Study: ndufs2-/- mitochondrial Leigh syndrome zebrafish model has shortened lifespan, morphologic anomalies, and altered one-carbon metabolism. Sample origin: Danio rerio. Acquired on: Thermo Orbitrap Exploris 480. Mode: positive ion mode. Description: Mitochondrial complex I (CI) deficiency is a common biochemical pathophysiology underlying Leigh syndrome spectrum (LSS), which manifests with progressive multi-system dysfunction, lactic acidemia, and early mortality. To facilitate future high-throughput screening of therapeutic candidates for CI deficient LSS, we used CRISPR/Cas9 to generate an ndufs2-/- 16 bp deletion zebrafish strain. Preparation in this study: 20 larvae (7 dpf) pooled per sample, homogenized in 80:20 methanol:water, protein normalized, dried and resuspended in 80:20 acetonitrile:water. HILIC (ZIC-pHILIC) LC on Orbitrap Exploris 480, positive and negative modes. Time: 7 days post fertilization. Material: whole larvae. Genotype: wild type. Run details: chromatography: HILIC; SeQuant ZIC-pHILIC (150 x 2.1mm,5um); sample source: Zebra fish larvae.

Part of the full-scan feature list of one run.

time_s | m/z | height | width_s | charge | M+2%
37 | 122.081 | 1.4e6 | 4 | - | -
37 | 214.984 | 3.0e5 | 12 | - | -
37 | 224.909 | 2.2e5 | 10 | - | -
37 | 208.935 | 1.4e5 | 10 | - | -
37 | 216.980 | 1.4e5 | 10 | - | -
37 | 158.154 | 1.2e5 | 13 | - | -
37 | 200.969 | 9.6e4 | 7 | - | -
37 | 246.891 | 8.8e4 | 10 | - | -
37 | 169.002 | 8.8e4 | 10 | - | -
37 | 226.904 | 8.5e4 | 9 | - | -
37 | 240.883 | 8.0e4 | 10 | - | -
37 | 165.991 | 7.5e4 | 12 | - | -
38 | 89.071 | 1.4e6 | 6 | 1 | -
38 | 193.002 | 6.1e5 | 12 | - | -
38 | 207.018 | 6.1e5 | 12 | 1 | 44
38 | 144.982 | 5.4e5 | 14 | 1 | 48
38 | 194.998 | 2.6e5 | 12 | - | -
38 | 230.958 | 1.7e5 | 12 | - | -
38 | 80.948 | 1.7e5 | 10 | - | -
38 | 187.127 | 1.6e5 | 13 | - | -
38 | 178.987 | 1.2e5 | 7 | - | -
38 | 216.942 | 8.4e4 | 10 | - | -
38 | 139.988 | 8.4e4 | 12 | - | -
38 | 262.865 | 8.2e4 | 9 | - | -
38 | 107.967 | 7.6e4 | 10 | - | -
38 | 232.954 | 7.5e4 | 10 | - | -
40 | 124.087 | 5.6e5 | 9 | - | -
40 | 96.922 | 3.4e5 | 12 | - | -
40 | 131.082 | 2.4e5 | 13 | - | -
40 | 332.332 | 2.3e5 | 6 | - | -
40 | 111.092 | 1.7e5 | 14 | - | -
40 | 304.300 | 1.7e5 | 12 | 1 | -
40 | 143.082 | 1.5e5 | 12 | - | -
40 | 242.285 | 1.1e5 | 13 | - | -
40 | 217.105 | 1.1e5 | 12 | - | -
40 | 200.184 | 1.0e5 | 13 | - | -
40 | 128.071 | 9.0e4 | 12 | - | -
40 | 308.010 | 7.8e4 | 10 | - | -
41 | 153.064 | 3.1e5 | 12 | - | -
41 | 125.071 | 2.3e5 | 13 | - | -
